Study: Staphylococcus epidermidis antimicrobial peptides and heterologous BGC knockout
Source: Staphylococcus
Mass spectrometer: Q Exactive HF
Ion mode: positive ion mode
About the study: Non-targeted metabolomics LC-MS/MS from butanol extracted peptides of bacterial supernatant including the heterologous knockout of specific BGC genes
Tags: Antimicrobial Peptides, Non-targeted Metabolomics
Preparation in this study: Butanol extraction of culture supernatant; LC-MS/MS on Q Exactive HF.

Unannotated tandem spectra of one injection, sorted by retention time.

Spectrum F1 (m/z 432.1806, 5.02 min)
417.1559 400
390.1322 164
388.1167 106
375.1099 311
285.0987 194
269.1049 63
268.0927 73
252.0635 66
227.0575 224
163.0390 999
118.1279 65
77.0145 58

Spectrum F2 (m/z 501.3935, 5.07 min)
367.1158 42
303.3424 45
303.3110 35
282.3149 53
255.7868 35
254.2843 999
230.1540 239
226.2532 69
217.0229 70
216.9974 175
125.9348 29
101.0579 27
74.9113 30
74.0973 36

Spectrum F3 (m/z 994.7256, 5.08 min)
303.3369 114
147.1015 155
89.0602 999
87.0445 59

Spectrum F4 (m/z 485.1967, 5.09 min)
485.1970 999
441.8416 103
383.1278 63
365.1173 364
359.7083 39
335.0702 75
309.0546 89
303.3303 68
293.0228 49
281.0233 39
268.8895 40
231.1613 224
202.1225 604
188.1074 266
97.0654 36
57.0706 90

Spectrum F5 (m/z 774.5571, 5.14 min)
308.2257 45
303.3187 57
249.1027 42
213.2572 41
101.0601 999
74.0972 52
59.0498 131
57.0703 42

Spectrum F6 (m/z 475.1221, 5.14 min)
475.1228 296
359.0379 31
347.2716 31
341.0278 355
329.0291 65
305.0494 35
303.3262 38
277.0555 26
262.0453 90
258.0835 29
232.0797 35
231.0952 45
218.0930 100
218.0664 46
214.0691 85
206.0635 999
190.0690 89
64.9549 21

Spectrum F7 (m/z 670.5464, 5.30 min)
536.9738 34
303.3180 33
219.1543 132
116.0184 34
89.0604 47
74.0971 999
73.8803 32
69.9631 33
63.0743 30
57.0706 106

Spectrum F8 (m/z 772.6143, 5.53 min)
770.0745 41
672.8325 39
324.2106 46
303.3284 65
219.0733 131
89.0605 43
74.0970 999
59.0498 114
57.0706 137
57.0343 114

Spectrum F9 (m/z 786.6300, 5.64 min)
570.7634 52
303.3385 182
303.3026 70
139.1236 45
118.0518 47
80.0031 47
74.0971 999
57.0706 105

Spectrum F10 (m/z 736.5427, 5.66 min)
607.3912 35
551.3287 55
495.2661 109
439.2034 74
383.1410 52
327.0779 26
74.0970 999
57.0706 131

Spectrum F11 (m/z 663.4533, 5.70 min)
607.3894 85
551.3284 350
495.2656 999
439.2030 621
383.1406 523
327.0777 358
251.0461 32
57.0705 196
55.0280 38

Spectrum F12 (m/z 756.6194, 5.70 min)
377.8723 31
373.6736 31
219.0691 128
78.1077 31
74.0970 999
59.0499 49
57.0706 125

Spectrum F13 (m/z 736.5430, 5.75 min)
607.3890 40
551.3285 60
495.2660 106
439.2031 70
383.1401 43
327.0769 20
74.0970 999
57.0706 123

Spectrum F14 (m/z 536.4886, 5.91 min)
445.6808 52
433.6640 53
303.3505 54
303.3181 137
74.0970 999
57.0706 112

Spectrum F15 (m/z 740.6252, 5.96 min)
703.0179 41
303.3297 59
219.0782 119
219.0524 72
74.0970 999
59.0496 47
57.0706 110

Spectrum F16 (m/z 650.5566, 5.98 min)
443.9879 57
397.0253 49
308.7590 55
303.3372 102
262.9854 53
216.9914 375
174.8880 55
171.9337 48
74.0970 999
57.0706 97

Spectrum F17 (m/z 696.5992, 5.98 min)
626.9161 33
323.6696 26
315.8753 32
303.3326 155
269.2819 26
222.0205 26
74.0970 999
57.0705 111

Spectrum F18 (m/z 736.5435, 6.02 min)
663.4493 20
607.3923 50
551.3287 79
495.2649 112
439.2021 75
383.1404 45
217.0692 59
74.0970 999
57.0706 113

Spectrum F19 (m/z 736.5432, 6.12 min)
607.3915 33
551.3284 48
495.2638 105
439.2026 56
383.1400 47
327.0779 22
217.9011 50
74.0970 999
57.0706 132

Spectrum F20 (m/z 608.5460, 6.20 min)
521.8091 59
306.0286 51
303.3130 68
219.0738 245
148.1133 58
74.0971 999
68.0911 54
57.0707 126
54.9748 55

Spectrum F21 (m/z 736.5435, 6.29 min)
607.3894 42
551.3287 77
495.2665 102
439.2045 66
383.1411 45
74.0970 999
57.0705 149

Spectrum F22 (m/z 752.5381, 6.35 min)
711.3763 59
658.9675 52
644.6164 40
421.7249 50
303.3306 118
74.0970 999
59.0499 67
57.0707 132

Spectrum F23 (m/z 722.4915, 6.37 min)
383.0208 60
358.8896 51
303.3167 64
276.2950 46
257.2275 52
236.1568 44
106.1031 48
104.9716 47
74.0971 999
71.0057 45
57.0706 150

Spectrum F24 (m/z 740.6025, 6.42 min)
303.3243 139
217.1340 367
74.0970 999
57.0705 109

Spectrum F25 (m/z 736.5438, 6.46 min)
607.3907 31
551.3278 55
495.2660 105
439.2038 73
383.1385 42
74.0970 999
57.0706 134

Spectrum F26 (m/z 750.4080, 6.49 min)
711.1542 53
709.3805 999
693.3489 294
522.6786 62
489.9104 54
468.4096 60
303.3370 93
236.9925 49
167.1911 52
91.9296 52
74.0968 319

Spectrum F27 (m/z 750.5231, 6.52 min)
709.3798 538
693.3438 184
402.8562 67
333.0665 55
303.3237 116
283.2642 135
217.0187 224
216.9930 122
74.0970 999
71.0865 41
57.0707 136

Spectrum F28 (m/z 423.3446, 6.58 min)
423.3452 999
419.7766 70
303.3311 90
120.1617 56
99.1008 53

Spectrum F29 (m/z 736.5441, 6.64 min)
607.3862 29
551.3268 43
495.2677 105
439.2019 64
383.1399 49
219.0495 25
74.0970 999
57.0706 129

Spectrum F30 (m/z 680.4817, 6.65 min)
513.3992 39
495.2671 87
333.1323 36
327.0737 43
303.3325 64
219.0469 135
125.8400 45
74.0971 999
57.0706 106
50.9177 37
